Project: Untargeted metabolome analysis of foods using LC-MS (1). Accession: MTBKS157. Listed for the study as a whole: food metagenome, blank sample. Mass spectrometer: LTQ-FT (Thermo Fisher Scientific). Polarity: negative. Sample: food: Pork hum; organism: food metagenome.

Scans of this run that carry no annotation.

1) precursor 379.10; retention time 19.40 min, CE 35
#m/z (Th)	rel. int.
343.13	999

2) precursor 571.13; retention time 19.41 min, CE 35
#m/z (Th)	rel. int.
192.94	35
225.26	21
226.13	35
304.11	40
322.08	230
328.18	325
418.14	29
436.15	999
525.13	27

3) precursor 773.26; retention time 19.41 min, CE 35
#m/z (Th)	rel. int.
343.24	59
429.27	999
727.22	21
737.26	45

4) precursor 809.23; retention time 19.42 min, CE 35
#m/z (Th)	rel. int.
271.03	169
301.14	103
342.15	198
343.25	60
377.12	90
379.00	71
403.03	71
461.12	51
462.31	191
465.28	96
487.42	121
515.94	62
533.21	364
549.44	170
563.40	231
565.30	136
571.30	83
637.23	278
669.29	50
711.48	587
719.31	143
737.52	205
748.22	55
765.53	56
769.59	124
778.61	115
790.37	999
792.26	119

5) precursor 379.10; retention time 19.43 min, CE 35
#m/z (Th)	rel. int.
343.14	999

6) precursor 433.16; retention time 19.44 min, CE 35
#m/z (Th)	rel. int.
343.18	999
397.17	34

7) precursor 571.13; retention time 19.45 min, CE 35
#m/z (Th)	rel. int.
192.93	57
211.03	27
225.18	30
226.05	59
303.96	31
322.19	240
328.15	316
426.19	24
430.32	20
435.61	37
436.24	999
525.26	53
528.10	44
552.48	35

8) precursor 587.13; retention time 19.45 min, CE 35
#m/z (Th)	rel. int.
193.02	86
211.03	21
322.12	332
344.11	868
362.17	56
393.25	25
418.18	63
436.20	999
475.81	30
543.95	173
549.11	136
550.33	25
551.22	32
569.19	119
570.41	22

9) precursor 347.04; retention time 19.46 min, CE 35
#m/z (Th)	rel. int.
151.03	36
192.95	21
210.95	999
241.99	57

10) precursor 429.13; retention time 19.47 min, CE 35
#m/z (Th)	rel. int.
134.96	999
309.33	22
343.14	21

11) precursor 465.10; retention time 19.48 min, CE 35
#m/z (Th)	rel. int.
429.21	999

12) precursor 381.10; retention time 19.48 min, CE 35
#m/z (Th)	rel. int.
343.18	999
344.18	160
345.17	92

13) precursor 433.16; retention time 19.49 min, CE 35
#m/z (Th)	rel. int.
343.22	999
397.14	26

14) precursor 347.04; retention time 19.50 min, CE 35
#m/z (Th)	rel. int.
150.92	24
193.05	36
210.96	999
242.07	78
328.00	26

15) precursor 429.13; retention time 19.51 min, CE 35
#m/z (Th)	rel. int.
135.03	999
267.12	23
344.11	21

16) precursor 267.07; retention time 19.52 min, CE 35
#m/z (Th)	rel. int.
134.97	999

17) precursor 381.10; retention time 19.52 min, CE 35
#m/z (Th)	rel. int.
343.17	999
344.18	191
345.22	89

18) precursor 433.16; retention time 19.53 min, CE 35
#m/z (Th)	rel. int.
343.15	999
397.15	25

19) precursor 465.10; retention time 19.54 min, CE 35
#m/z (Th)	rel. int.
429.15	999
447.08	22

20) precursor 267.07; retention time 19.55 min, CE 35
#m/z (Th)	rel. int.
134.94	999

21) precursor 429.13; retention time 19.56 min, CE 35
#m/z (Th)	rel. int.
135.01	999
267.15	51
309.26	28
331.10	26
392.92	22

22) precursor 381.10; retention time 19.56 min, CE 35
#m/z (Th)	rel. int.
245.04	26
268.10	44
343.15	999
344.16	192
345.24	103

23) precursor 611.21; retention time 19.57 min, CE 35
#m/z (Th)	rel. int.
267.13	999
343.18	966
565.18	50

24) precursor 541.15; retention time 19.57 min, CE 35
#m/z (Th)	rel. int.
505.31	999

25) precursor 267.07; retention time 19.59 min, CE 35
#m/z (Th)	rel. int.
134.93	999

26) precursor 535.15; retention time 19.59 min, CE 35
#m/z (Th)	rel. int.
267.06	999

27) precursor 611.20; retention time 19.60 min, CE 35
#m/z (Th)	rel. int.
267.09	911
343.12	999
572.27	36

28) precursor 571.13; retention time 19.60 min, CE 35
#m/z (Th)	rel. int.
267.12	641
302.89	999
328.18	28
436.41	32
534.90	514
535.53	55

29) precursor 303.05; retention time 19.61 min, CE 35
#m/z (Th)	rel. int.
267.09	999

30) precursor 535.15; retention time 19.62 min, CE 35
#m/z (Th)	rel. int.
267.08	999

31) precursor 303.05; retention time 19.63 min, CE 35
#m/z (Th)	rel. int.
267.08	999

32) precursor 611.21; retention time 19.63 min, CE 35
#m/z (Th)	rel. int.
267.10	961
343.14	999
573.17	25

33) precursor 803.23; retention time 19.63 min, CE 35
#m/z (Th)	rel. int.
266.88	117
280.66	288
460.17	85
491.45	443
535.07	408
611.44	208
615.41	374
656.90	607
667.22	163
711.33	290
758.55	467
785.49	999
788.85	156

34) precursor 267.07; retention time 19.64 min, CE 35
#m/z (Th)	rel. int.
134.93	999
135.96	930

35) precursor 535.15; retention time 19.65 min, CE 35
#m/z (Th)	rel. int.
267.08	999

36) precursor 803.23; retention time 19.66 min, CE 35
#m/z (Th)	rel. int.
266.97	140
459.68	135
534.85	348
574.97	59
641.97	161
647.26	63
741.41	183
747.35	51
759.18	181
767.55	126
773.49	116
785.55	999

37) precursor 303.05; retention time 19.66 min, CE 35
#m/z (Th)	rel. int.
267.09	999

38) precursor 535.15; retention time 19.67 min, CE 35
#m/z (Th)	rel. int.
267.13	999
268.19	611

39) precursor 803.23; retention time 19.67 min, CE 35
#m/z (Th)	rel. int.
536.04	652
564.98	82
587.20	279
629.56	152
662.21	351
698.56	115
759.60	126
785.58	999
786.42	95
795.10	282

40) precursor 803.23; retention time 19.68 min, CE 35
#m/z (Th)	rel. int.
462.54	97
588.19	209
628.99	114
647.29	999
688.33	344
785.48	751

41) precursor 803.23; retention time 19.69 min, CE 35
#m/z (Th)	rel. int.
267.48	261
484.52	96
534.94	999
536.36	441
629.80	222
764.40	349
786.49	260

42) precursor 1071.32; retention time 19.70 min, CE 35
#m/z (Th)	rel. int.
972.39	999
1037.25	988

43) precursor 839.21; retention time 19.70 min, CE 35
#m/z (Th)	rel. int.
451.07	159
505.08	185
738.55	411
820.57	999

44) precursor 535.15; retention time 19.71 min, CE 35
#m/z (Th)	rel. int.
267.11	999
268.05	106

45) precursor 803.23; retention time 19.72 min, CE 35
#m/z (Th)	rel. int.
420.35	539
535.01	146
535.88	410
545.38	415
697.01	999
741.32	169
760.62	307
768.47	309
786.32	131

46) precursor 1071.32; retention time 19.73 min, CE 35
#m/z (Th)	rel. int.
1052.07	999

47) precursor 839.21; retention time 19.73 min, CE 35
#m/z (Th)	rel. int.
254.09	999
575.33	357
723.08	657
794.93	140
820.56	324

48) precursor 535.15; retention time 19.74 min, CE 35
#m/z (Th)	rel. int.
267.09	999
268.16	623

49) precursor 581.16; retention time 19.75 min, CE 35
#m/z (Th)	rel. int.
176.92	88
197.01	291
237.21	786
254.14	126
255.20	158
322.96	257
324.99	116
331.14	143
343.27	999
344.33	179
346.20	201
422.10	445
435.34	298
445.30	387
447.36	300
448.50	324
452.99	164
462.49	199
467.32	269
488.43	177
505.44	185
544.20	645
560.33	914
561.35	378
563.57	512

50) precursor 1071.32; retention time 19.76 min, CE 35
#m/z (Th)	rel. int.
699.96	999

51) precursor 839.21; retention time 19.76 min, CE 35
#m/z (Th)	rel. int.
409.16	248
450.97	999
666.42	284
